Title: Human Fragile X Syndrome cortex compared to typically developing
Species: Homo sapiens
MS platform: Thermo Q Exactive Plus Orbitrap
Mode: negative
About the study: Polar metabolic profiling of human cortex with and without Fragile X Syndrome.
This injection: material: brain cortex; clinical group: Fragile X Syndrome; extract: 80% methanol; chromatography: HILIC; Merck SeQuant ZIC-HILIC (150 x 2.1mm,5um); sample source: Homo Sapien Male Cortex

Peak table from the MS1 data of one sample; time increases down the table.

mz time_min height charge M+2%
112.039 4.82 7.8e4 - -
392.077 4.82 6.8e4 - -
231.098 4.82 5.8e4 - -
166.075 4.82 3.1e4 - -
111.014 4.82 3.0e4 - -
146.045 4.85 3.0e5 - -
112.022 4.85 2.3e5 - -
216.087 4.85 9.7e4 - -
148.047 4.85 5.8e4 - -
203.001 4.85 5.3e4 - -
196.134 4.85 5.1e4 - -
144.029 4.85 4.5e4 - -
112.016 4.85 4.2e4 - -
281.018 4.85 3.3e4 - -
147.029 4.85 3.3e4 - -
173.008 4.85 3.3e4 - -
351.133 4.85 3.1e4 - -
265.044 4.87 1.9e5 - -
274.112 4.87 1.2e5 - -
434.142 4.87 1.1e5 1 -
416.168 4.87 8.4e4 - -
397.172 4.87 7.6e4 1 -
280.042 4.87 6.8e4 - -
454.150 4.87 5.5e4 - -
509.114 4.87 4.0e4 1 -
199.097 4.87 3.3e4 - -
430.123 4.88 5.7e4 - -
487.132 4.90 3.2e5 1 4
135.044 4.90 1.3e5 - -
433.104 4.90 9.4e4 1 -
434.088 4.90 9.1e4 1 -
417.162 4.90 9.0e4 - -
200.056 4.90 6.6e4 - -
180.033 4.90 6.5e4 - -
71.012 4.90 6.0e4 - -
431.178 4.90 5.8e4 - -
410.088 4.90 4.4e4 1 -
152.034 4.90 4.4e4 - -
165.068 4.90 3.9e4 - -
118.050 4.90 3.4e4 - -
338.037 4.90 3.1e4 - -
413.168 4.90 4.6e4 1 -
460.158 4.90 3.7e4 - -
281.036 4.92 1.9e5 - -
244.065 4.92 1.7e5 1 -
386.121 4.92 6.1e4 - -
167.020 4.92 3.4e4 - -
168.013 4.92 3.2e4 - -
198.113 4.92 3.1e4 - -
494.122 4.92 1.4e5 - -
555.238 4.92 6.5e4 1 -
423.065 4.92 3.5e4 1 -
591.106 4.92 3.4e4 1 -
189.003 4.94 6.5e4 - -
103.998 4.94 4.0e4 - -
525.184 4.94 3.4e4 - -
481.194 4.95 1.0e5 - -
424.017 4.95 3.0e4 - -
173.092 4.97 2.5e5 - -
401.083 4.97 1.9e5 1 -
196.028 4.97 1.7e5 - -
235.076 4.97 9.1e4 - -
180.013 4.97 7.6e4 - -
163.039 4.97 6.9e4 - -
569.254 4.97 6.6e4 1 -
93.016 4.97 4.6e4 - -
164.064 4.97 3.7e4 - -
422.088 4.97 3.5e4 - -
140.034 4.97 3.2e4 - -
322.092 4.97 1.2e5 - -
245.078 4.99 1.8e5 1 -
404.131 4.99 1.2e5 1 -
161.064 4.99 5.5e4 - -
480.113 4.99 4.8e4 1 -
138.019 4.99 3.9e4 - -
583.270 4.99 3.0e4 - -
448.177 5.00 4.1e4 1 -
279.068 5.02 8.4e4 - -
197.005 5.02 4.5e4 - -
333.094 5.02 4.2e4 - -
173.008 5.02 3.2e4 - -
447.173 5.04 2.1e5 - -
135.023 5.04 1.5e5 - -
156.066 5.04 1.3e5 - -
425.014 5.04 1.1e5 1 -
145.050 5.04 1.0e5 - -
135.043 5.04 8.3e4 - -
131.034 5.04 5.8e4 - -
108.019 5.04 5.8e4 - -
120.055 5.04 5.6e4 - -
497.135 5.04 3.9e4 - -
337.016 5.04 3.4e4 - -
245.047 5.04 3.1e4 - -
113.034 5.04 3.1e4 - -
201.057 5.06 3.1e5 - -
315.034 5.06 1.3e5 - -
200.061 5.06 9.4e4 - -
229.052 5.06 5.0e4 - -
387.122 5.06 3.2e4 - -
437.068 5.07 1.7e5 - -
281.114 5.07 1.3e5 - -
436.071 5.07 5.2e4 - -
559.104 5.07 4.9e4 1 -
288.090 5.07 3.8e4 - -
340.083 5.09 2.4e5 - -
343.095 5.09 1.4e5 1 -
89.019 5.09 1.3e5 - -
124.039 5.09 4.1e4 - -
122.024 5.09 3.8e4 - -
83.012 5.09 3.2e4 - -
154.061 5.09 2.9e4 - -
599.318 5.09 3.5e4 - -
101.023 5.11 7.9e4 - -
201.087 5.11 3.8e4 - -
342.099 5.12 4.2e4 - -
274.141 5.13 9.4e4 - -
135.043 5.13 7.4e4 - -
206.049 5.13 4.9e4 - -
84.008 5.13 4.7e4 - -
293.039 5.13 4.6e4 - -
381.117 5.13 4.6e4 - -
162.957 5.13 3.9e4 - -
394.028 5.14 4.3e4 - -
135.046 5.16 9.4e4 - -
276.102 5.16 6.8e4 - -
304.151 5.16 6.1e4 - -
344.183 5.16 4.8e4 - -
220.008 5.16 4.6e4 - -
137.060 5.16 4.6e4 - -
279.099 5.16 4.5e4 - -
473.054 5.16 4.1e4 - -
327.167 5.16 3.4e4 - -
186.114 5.16 3.1e4 - -
282.117 5.16 3.0e4 - -
135.022 5.18 9.5e4 - -
126.030 5.18 6.5e4 - -
96.976 5.18 5.1e4 - -
337.044 5.18 4.3e4 - -
126.055 5.18 3.7e4 - -
347.123 5.19 3.4e4 - -
253.131 5.21 2.2e5 1 -
189.064 5.21 2.2e5 - -
467.046 5.21 8.1e4 - -
301.152 5.21 6.0e4 - -
131.035 5.21 5.6e4 - -
296.100 5.21 4.7e4 - -
257.083 5.21 4.6e4 - -
326.082 5.21 4.5e4 - -
93.021 5.21 4.4e4 - -
151.039 5.21 4.2e4 - -
161.045 5.21 3.2e4 - -
250.039 5.23 3.1e5 1 -
90.008 5.23 2.1e5 - -
158.015 5.23 7.2e4 - -
350.109 5.23 5.8e4 - -
165.018 5.23 5.7e4 - -
372.189 5.23 4.2e4 - -
451.072 5.23 3.5e5 1 6
609.094 5.23 7.4e4 - -
429.078 5.23 4.6e4 1 15
244.130 5.25 3.1e5 1 -
309.026 5.25 2.6e5 1 -
258.079 5.25 1.7e5 - -
223.028 5.25 1.6e5 - -
117.035 5.25 1.2e5 - -
353.145 5.25 1.0e5 1 -
172.061 5.25 6.6e4 - -
348.057 5.25 6.3e4 - -
234.956 5.25 6.2e4 - -
271.070 5.25 5.7e4 - -
262.087 5.25 5.5e4 - -
134.022 5.25 4.9e4 - -
445.055 5.25 4.8e4 - -
268.131 5.25 4.1e4 - -
327.309 5.25 3.8e4 - -
199.133 5.25 3.8e4 - -
283.192 5.25 3.7e4 - -
267.035 5.25 3.4e4 - -
267.110 5.25 3.0e4 - -
300.125 5.25 3.0e4 - -
281.126 5.26 2.5e5 - -
625.068 5.26 3.3e4 - -
365.098 5.26 3.1e4 - -
346.119 5.28 2.1e5 - -
154.050 5.28 1.5e5 - -
135.013 5.28 1.4e5 - -
328.040 5.28 1.4e5 - -
94.037 5.28 1.2e5 - -
75.007 5.28 1.2e5 - -
134.979 5.28 1.1e5 - -
294.049 5.28 7.0e4 - -
135.017 5.28 6.4e4 - -
446.953 5.28 5.0e4 - -
315.168 5.28 4.7e4 - -
254.990 5.28 4.5e4 - -
389.019 5.28 3.8e4 - -
530.067 5.28 3.6e4 - -
263.023 5.28 3.0e4 - -
587.099 5.28 3.1e4 - -
123.044 5.30 2.2e5 - -
74.023 5.30 1.9e5 - -
135.037 5.30 1.7e5 - -
137.034 5.30 1.5e5 - -
251.104 5.30 1.3e5 - -
190.050 5.30 1.0e5 - -
204.106 5.30 9.1e4 - -
132.091 5.30 6.7e4 - -
504.140 5.30 5.7e4 1 -
137.030 5.30 5.3e4 - -
316.982 5.30 3.8e4 - -
362.139 5.30 3.3e4 - -
213.008 5.32 2.5e5 - -
172.986 5.32 1.2e5 - -
91.029 5.32 6.7e4 - -
133.014 5.32 5.2e4 - -
345.178 5.32 5.1e4 - -
282.129 5.32 4.7e4 - -
260.096 5.32 4.0e4 - -
229.083 5.32 3.9e4 - -
288.095 5.32 3.7e4 - -
255.243 5.32 3.5e4 - -
261.109 5.32 3.4e4 - -
304.067 5.32 3.3e4 - -
318.131 5.32 3.0e4 - -
349.060 5.32 3.0e4 - -
135.025 5.35 3.4e5 - -
311.026 5.35 1.4e5 - -
89.011 5.35 1.2e5 - -
172.957 5.35 9.2e4 - -
237.088 5.35 8.2e4 - -
92.031 5.35 7.5e4 - -
72.992 5.35 6.7e4 - -
361.124 5.35 5.8e4 - -
247.045 5.35 5.7e4 - -
185.117 5.35 4.4e4 - -
301.005 5.35 3.3e4 - -
461.223 5.35 3.1e4 - -
686.142 5.35 4.7e4 - -
88.997 5.37 2.4e5 - -
116.034 5.37 1.0e5 - -
320.045 5.37 9.9e4 - -
187.124 5.37 9.9e4 - -
222.015 5.37 9.0e4 - -
342.111 5.37 3.9e4 - -
331.033 5.37 3.6e4 - -
223.016 5.37 3.4e4 - -
523.119 5.37 3.3e4 - -
424.134 5.37 3.1e4 1 -
271.975 5.39 2.0e5 1 -
272.972 5.39 1.5e5 - -
91.029 5.39 1.1e5 - -
289.986 5.39 1.1e5 - -
89.037 5.39 1.0e5 - -
146.060 5.39 7.7e4 - -
252.965 5.39 6.9e4 - -
227.086 5.39 6.6e4 - -
237.005 5.39 6.1e4 - -
261.066 5.39 5.6e4 - -
237.098 5.39 5.5e4 - -
232.924 5.39 4.1e4 - -
298.247 5.39 3.3e4 - -
172.061 5.42 1.0e5 - -
228.205 5.42 9.3e4 - -
226.968 5.42 8.8e4 - -
244.094 5.42 7.1e4 - -
348.953 5.42 5.3e4 1 -
293.126 5.42 5.1e4 - -
342.567 5.42 4.0e4 - -
314.104 5.42 3.9e4 - -
324.093 5.42 3.8e4 - -
231.049 5.42 3.7e4 - -
301.121 5.42 8.3e4 - -
583.115 5.42 5.2e4 1 -
286.056 5.44 2.9e5 1 -
287.990 5.44 2.7e5 - -
375.104 5.44 1.9e5 - -
192.001 5.44 1.3e5 - -
80.964 5.44 7.0e4 - -
290.983 5.44 6.1e4 - -
366.094 5.44 5.9e4 - -
289.038 5.44 4.3e4 - -
302.029 5.44 3.8e4 - -
331.008 5.44 3.5e4 - -
151.039 5.46 8.7e4 - -
461.079 5.46 8.0e4 - -
444.077 5.46 4.9e4 1 -
479.165 5.46 3.7e4 - -
425.094 5.47 2.3e5 1 3
264.074 5.47 1.0e5 - -
441.068 5.47 3.2e4 - -
315.101 5.49 1.2e5 1 -
300.112 5.49 4.8e4 - -
460.083 5.49 4.2e4 - -
366.963 5.49 3.9e4 1 -
129.018 5.51 1.5e5 - -
114.023 5.51 1.3e5 - -
91.029 5.51 1.1e5 - -
128.028 5.51 9.9e4 - -
322.041 5.51 5.9e4 - -
257.089 5.51 4.8e4 - -
73.028 5.54 1.5e5 - -
279.060 5.54 1.4e5 - -
113.054 5.54 1.1e5 - -
364.095 5.54 1.1e5 - -
372.105 5.54 7.9e4 1 -
261.079 5.54 7.1e4 - -
274.074 5.54 5.2e4 - -
331.162 5.54 4.9e4 - -
386.132 5.54 4.5e4 - -
339.123 5.54 3.5e4 - -
223.054 5.54 3.4e4 - -
233.083 5.56 1.9e5 - -
182.027 5.56 1.7e5 - -
222.011 5.56 1.0e5 - -
223.009 5.56 8.9e4 - -
368.107 5.56 7.9e4 - -
232.087 5.56 4.7e4 - -
89.034 5.58 1.5e5 - -
128.029 5.58 1.4e5 - -
128.039 5.58 1.2e5 - -
217.052 5.58 1.0e5 - -
72.992 5.58 4.5e4 - -
84.044 5.58 3.4e4 - -
227.960 5.58 3.1e4 - -
298.990 5.59 1.1e5 - -
247.063 5.61 3.0e5 1 -
184.097 5.61 1.8e5 - -
112.984 5.61 8.6e4 - -
246.067 5.61 8.1e4 - -
107.049 5.61 8.0e4 - -
135.065 5.61 6.5e4 - -
103.014 5.61 6.4e4 - -
235.039 5.61 6.0e4 - -
117.054 5.61 5.7e4 - -
144.065 5.61 3.2e4 - -
143.070 5.63 7.8e4 - -
197.075 5.63 4.6e4 - -
242.220 5.63 3.4e4 - -
166.050 5.63 3.2e4 - -
113.047 5.63 3.2e4 - -
165.990 5.63 3.0e4 - -
133.065 5.63 3.0e4 - -
507.146 5.64 9.8e4 1 -
208.072 5.65 2.3e5 - -
155.081 5.65 7.1e4 - -
269.060 5.65 6.4e4 - -
154.086 5.65 6.2e4 - -
435.173 5.65 5.8e4 - -
213.185 5.65 5.7e4 - -
162.957 5.65 4.3e4 - -
239.065 5.65 4.1e4 - -
186.114 5.65 3.2e4 - -
121.028 5.68 3.0e5 - -
418.098 5.68 2.9e5 - -
218.080 5.68 9.4e4 - -
130.081 5.68 5.8e4 - -
128.019 5.68 5.7e4 - -
305.029 5.68 4.9e4 - -
206.162 5.68 3.9e4 - -
267.119 5.68 3.7e4 - -
136.996 5.68 3.3e4 - -
155.107 5.68 3.1e4 - -
289.056 5.70 2.6e5 - -
130.038 5.70 2.0e5 - -
128.029 5.70 1.8e5 - -
167.057 5.70 4.2e4 - -
113.023 5.70 3.8e4 - -
485.164 5.71 1.4e5 - -
302.061 5.71 4.6e4 - -
129.031 5.73 1.2e5 - -
280.079 5.73 7.7e4 - -
89.031 5.73 7.3e4 - -
201.113 5.73 5.6e4 - -
132.090 5.73 4.8e4 - -
544.144 5.73 4.4e4 - -
708.161 5.73 3.9e4 - -
308.045 5.73 3.7e4 - -
128.045 5.73 3.4e4 - -
74.991 5.73 3.4e4 - -
89.012 5.73 3.4e4 - -
74.989 5.73 3.2e4 - -
536.158 5.75 1.5e5 - -
151.006 5.75 8.0e4 - -
185.154 5.75 6.1e4 - -
932.500 5.75 6.1e4 - -
309.119 5.75 5.8e4 1 -
147.065 5.75 5.6e4 - -
231.098 5.75 5.3e4 - -
220.178 5.75 5.3e4 - -
402.152 5.75 5.1e4 1 -
357.089 5.75 4.6e4 - -
127.050 5.75 4.6e4 - -
189.131 5.75 4.4e4 - -
199.133 5.75 4.2e4 - -
424.116 5.75 3.7e4 - -
124.039 5.75 3.3e4 - -
131.070 5.75 3.0e4 - -
557.137 5.77 3.2e5 1 7
119.034 5.77 2.1e5 - -
543.140 5.77 2.0e5 - -
